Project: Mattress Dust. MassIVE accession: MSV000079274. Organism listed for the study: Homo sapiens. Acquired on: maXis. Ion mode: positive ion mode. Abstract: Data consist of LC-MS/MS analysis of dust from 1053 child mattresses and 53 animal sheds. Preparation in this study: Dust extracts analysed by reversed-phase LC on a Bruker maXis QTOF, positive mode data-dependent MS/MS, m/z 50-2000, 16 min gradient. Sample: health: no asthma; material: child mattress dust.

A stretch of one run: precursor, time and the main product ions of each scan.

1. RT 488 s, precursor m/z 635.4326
635.433	999
633.341	272
539.413	134
177.112	80
556.430	63
451.381	55

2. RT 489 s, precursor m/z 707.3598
707.361	999
587.414	70
606.429	60
607.435	54
588.412	26

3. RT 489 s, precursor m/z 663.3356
663.336	999
543.387	56
563.404	37
133.086	26
562.404	25

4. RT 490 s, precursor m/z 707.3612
707.362	999
607.432	56
606.421	36
587.408	29
666.408	21

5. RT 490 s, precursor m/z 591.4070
591.405	999
589.317	297
509.271	90

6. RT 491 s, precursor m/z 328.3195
328.320	999
104.070	106

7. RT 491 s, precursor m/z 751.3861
751.386	999
651.457	81
649.432	69
650.454	54
652.451	46

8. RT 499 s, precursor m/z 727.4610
727.461	999

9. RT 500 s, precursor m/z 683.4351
683.434	999
597.320	18

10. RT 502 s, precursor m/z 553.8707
551.354	999
552.356	447
133.083	78
177.112	41
166.088	40
199.093	31

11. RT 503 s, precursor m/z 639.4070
639.408	999

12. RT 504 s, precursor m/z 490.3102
490.309	999
133.087	93
488.358	67
177.113	66
289.159	64
487.312	60
375.203	54
487.369	47
144.076	45
487.796	43
178.112	39
371.242	31
377.214	31

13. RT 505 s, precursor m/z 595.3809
595.379	999
243.117	17

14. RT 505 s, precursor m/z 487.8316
133.085	999
177.115	787
221.141	620
166.089	618
144.075	577
333.187	505
247.207	400
377.214	370
134.087	331
481.256	331
378.218	272
334.191	253

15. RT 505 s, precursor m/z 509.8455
507.328	999
508.330	365
421.220	41
381.188	35
127.037	24
333.183	24

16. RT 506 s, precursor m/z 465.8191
463.301	999
464.305	566
133.087	72
177.112	61
377.205	56
337.163	48
333.186	44
156.074	36
289.163	32
166.085	27
378.202	26
334.188	26
199.090	25
171.062	25
144.074	23

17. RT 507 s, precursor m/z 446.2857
446.285	999
443.336	101
133.086	97
333.185	78
444.336	53
144.077	49
289.171	47
444.284	42

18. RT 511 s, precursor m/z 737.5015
737.501	999
737.405	9
736.766	7

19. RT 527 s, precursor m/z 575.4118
575.413	999
573.434	58

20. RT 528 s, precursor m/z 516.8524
133.086	999
289.161	801
177.112	792
283.261	659
311.286	641
333.187	551
221.138	530
375.212	504

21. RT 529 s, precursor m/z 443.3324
443.333	999
309.278	318
310.282	164

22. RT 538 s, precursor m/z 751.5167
751.514	999

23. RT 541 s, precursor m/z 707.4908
707.489	999

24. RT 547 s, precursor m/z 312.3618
312.362	999
296.331	24

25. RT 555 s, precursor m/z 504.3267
504.324	999
377.213	92
166.090	88
133.087	87
501.374	78
177.113	65
501.806	59
501.322	52

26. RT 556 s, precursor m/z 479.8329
177.110	999
133.085	659
144.074	581
457.309	425
378.213	418
221.137	408
289.160	382
333.189	354
217.099	349
421.235	344
377.217	318
166.084	292
385.254	263

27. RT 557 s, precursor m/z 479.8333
133.085	999
377.208	428
144.077	283
333.183	278
177.110	237
413.277	219
289.165	213
166.088	177
221.134	171
217.101	159

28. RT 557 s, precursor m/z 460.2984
460.297	999
133.084	92
457.294	77
144.075	57
375.196	54

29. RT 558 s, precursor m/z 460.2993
460.297	999
144.075	108
458.296	99
377.212	81
221.134	57
437.242	53
133.083	52

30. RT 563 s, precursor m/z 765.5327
765.532	999

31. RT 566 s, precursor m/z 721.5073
721.506	999
133.087	8

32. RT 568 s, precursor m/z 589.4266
589.427	999
411.358	22

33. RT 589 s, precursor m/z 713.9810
177.111	999
133.088	739
144.077	568
166.092	500
377.214	446
421.247	330
333.183	313
210.111	287
701.396	267

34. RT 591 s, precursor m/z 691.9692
177.111	999
133.086	746
144.075	575
166.088	566
188.100	418
377.211	379
333.191	331
221.136	285
690.406	209
313.304	207
117.087	196
289.155	194

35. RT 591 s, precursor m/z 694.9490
694.947	999
691.494	393
692.501	381
333.189	126
133.085	98
177.112	83
166.086	71
188.100	71

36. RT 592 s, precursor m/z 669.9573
166.087	999
177.111	833
133.085	810
144.078	406
254.137	268
188.103	254
221.135	248
333.190	243
311.291	234
377.209	204
413.289	193
463.249	193
210.113	191

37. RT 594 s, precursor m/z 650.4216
650.421	999
647.470	482
648.471	394
377.212	76
177.111	67
133.084	58
333.186	55
144.077	53
166.090	44
210.112	44
283.262	30
378.214	26

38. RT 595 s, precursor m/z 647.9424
133.085	999
166.087	482
177.111	403
188.096	392
117.095	390
144.076	345
254.138	343
210.113	309
645.411	296
378.215	253
333.186	249

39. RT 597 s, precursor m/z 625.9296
283.261	999
133.085	301
166.089	215
284.267	201
177.112	184
377.216	175
333.185	154
144.077	152
188.103	129
485.338	103
357.332	97
221.138	96
175.097	94
155.100	77

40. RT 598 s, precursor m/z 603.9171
133.086	999
177.109	433
166.092	323
144.077	268
421.244	259
102.068	214
377.211	214
221.141	212
601.418	208
289.164	189
569.305	171
313.304	168
378.220	156

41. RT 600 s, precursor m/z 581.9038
283.262	999
144.076	127
284.266	116
177.112	111
133.086	111
377.213	63
166.088	53
515.347	41
221.137	40
463.246	38
421.238	38
419.231	36
311.295	36
285.268	34
333.183	33
199.131	32
569.300	30
565.434	25
227.199	23

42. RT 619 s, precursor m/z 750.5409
749.536	999
750.533	478

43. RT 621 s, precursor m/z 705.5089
705.510	999

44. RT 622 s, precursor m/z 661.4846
661.485	999
133.082	8

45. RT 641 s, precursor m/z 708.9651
708.965	999
144.075	218
133.084	189
166.084	173
188.099	163
232.131	145
177.110	103
210.110	103
377.206	81

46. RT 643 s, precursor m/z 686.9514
686.952	999
133.086	97
166.091	75
177.106	54

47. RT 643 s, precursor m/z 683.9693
177.112	999
133.085	855
166.089	667
144.076	526
377.212	428
232.130	422
188.100	272
551.301	267
221.137	251
421.239	220
117.089	216
485.343	215
613.331	208
102.068	199

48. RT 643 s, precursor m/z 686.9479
686.949	999
133.087	130
144.076	93
177.110	75
421.229	67
221.136	55
210.112	55

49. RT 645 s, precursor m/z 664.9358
664.937	999
377.210	121
133.087	120
144.077	67
378.222	65
177.111	63
333.190	58
221.132	56
419.232	55
232.125	46
661.478	44
166.089	43

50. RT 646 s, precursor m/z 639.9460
133.086	999
144.076	713
377.216	605
188.101	580
177.112	497
166.088	489
311.294	379
221.137	307
309.199	273
378.221	269
333.183	262
124.080	260
421.239	254

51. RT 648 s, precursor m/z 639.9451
177.110	999
377.213	911
133.084	716
144.076	573
166.091	445
221.136	430
333.186	361
421.235	359
188.108	293
131.072	283
311.294	252
